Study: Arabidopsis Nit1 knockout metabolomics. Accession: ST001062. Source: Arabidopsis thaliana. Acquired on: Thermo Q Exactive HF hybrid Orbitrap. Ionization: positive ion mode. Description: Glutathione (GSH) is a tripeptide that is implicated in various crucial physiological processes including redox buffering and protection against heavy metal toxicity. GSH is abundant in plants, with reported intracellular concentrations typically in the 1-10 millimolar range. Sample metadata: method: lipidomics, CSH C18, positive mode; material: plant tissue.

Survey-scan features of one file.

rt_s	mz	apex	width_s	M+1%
289	163.1330	1.6e6	20	-
289	603.5353	1.2e6	3	-
289	880.5927	9.7e5	3	40
290	700.5735	3.9e6	3	46
290	864.5885	2.3e6	3	53
290	236.1679	1.8e6	12	-
290	324.2173	1.6e6	9	-
290	722.5556	1.5e6	3	45
290	883.5382	1.5e6	3	74
290	301.1411	1.3e6	7	26
290	366.2644	1.0e6	13	-
290	918.6234	5.6e5	3	55
290	724.4897	5.3e5	3	45
290	191.0706	4.7e5	12	-
290	156.1133	8.9e5	11	-
290	494.5666	6.5e5	3	44
290	188.0550	4.6e5	10	-
290	247.1668	4.6e5	12	-
290	214.0803	1.2e6	12	-
290	258.0979	5.0e5	10	-
291	745.5003	5.0e6	3	45
291	411.3626	3.8e6	3	31
291	216.0952	9.2e5	14	-
291	749.5177	8.3e5	3	46
291	242.1209	6.0e5	11	-
291	200.0740	6.5e5	13	-
292	908.6316	1.8e6	3	51
292	792.5562	1.7e6	3	50
292	913.5879	1.5e6	3	55
292	944.6479	6.8e5	3	49
292	192.6391	6.3e5	3	-
292	838.5969	4.8e5	3	43
292	817.6546	4.5e5	6	-
293	604.4945	3.0e6	3	43
293	920.5620	6.3e5	5	-
293	695.6145	5.5e5	5	65
293	913.5445	4.4e5	2	67
293	425.8017	2.4e6	4	61
293	885.5486	9.4e5	4	62
293	350.2546	8.0e5	12	14
293	416.3651	4.9e5	3	-
294	554.5150	4.2e6	3	35
294	863.5654	2.9e6	3	45
294	787.5764	2.6e6	3	-
294	869.5439	9.9e5	3	68
294	183.1353	8.9e5	6	-
294	800.6556	6.4e5	5	65
294	791.5290	6.1e5	4	-
294	183.1406	6.0e5	6	-
294	214.1056	4.6e5	10	-
294	902.5517	4.4e5	2	-
295	429.3732	7.4e5	8	33
295	747.6084	2.7e6	7	48
295	794.5913	2.1e6	2	57
295	728.5243	1.7e6	4	-
295	765.6191	1.0e6	3	73
295	816.6509	9.0e5	7	-
295	784.5488	8.9e5	4	54
295	144.3771	7.9e5	3	-
295	191.6364	7.1e5	3	-
295	901.5482	6.6e5	3	-
295	836.6378	6.3e5	2	51
295	159.0112	6.1e5	11	-
295	788.5800	5.8e5	3	-
295	392.7781	5.1e5	4	-
295	228.1052	5.0e5	11	-
295	144.3807	4.5e5	3	-
295	191.6419	4.3e5	3	-
295	744.5639	4.5e6	3	45
295	808.5493	2.6e6	5	45
295	404.7783	2.4e6	4	48
295	903.5640	1.1e6	3	60
295	629.5146	8.2e5	2	-
295	572.5257	8.0e5	2	-
295	813.5498	7.9e5	2	-
295	972.6626	6.5e5	2	70
295	775.5348	5.1e5	2	-
297	563.5037	2.0e6	2	34
297	769.5657	1.8e6	4	76
297	752.5457	1.8e6	3	39
297	124.9999	1.4e6	3	-
297	777.4050	9.2e5	3	-
298	765.3689	1.1e6	4	-
298	758.1928	2.6e6	5	138
298	784.6568	2.3e6	2	-
298	758.9294	1.6e6	2	-
298	734.7165	1.4e6	2	-
298	785.7098	1.1e6	2	-
298	311.2586	1.5e6	3	-
299	184.0736	3.8e6	4	-
299	788.5446	5.1e6	4	47
299	593.5151	2.7e6	3	45
299	233.6576	1.5e6	3	-
299	233.6645	8.1e5	3	-
299	233.9088	8.0e5	3	-
301	216.0959	7.6e5	2	-
301	160.0230	5.8e5	2	-
301	339.2899	1.3e6	2	-
301	924.5204	1.3e6	3	-
301	309.2429	9.6e5	2	-
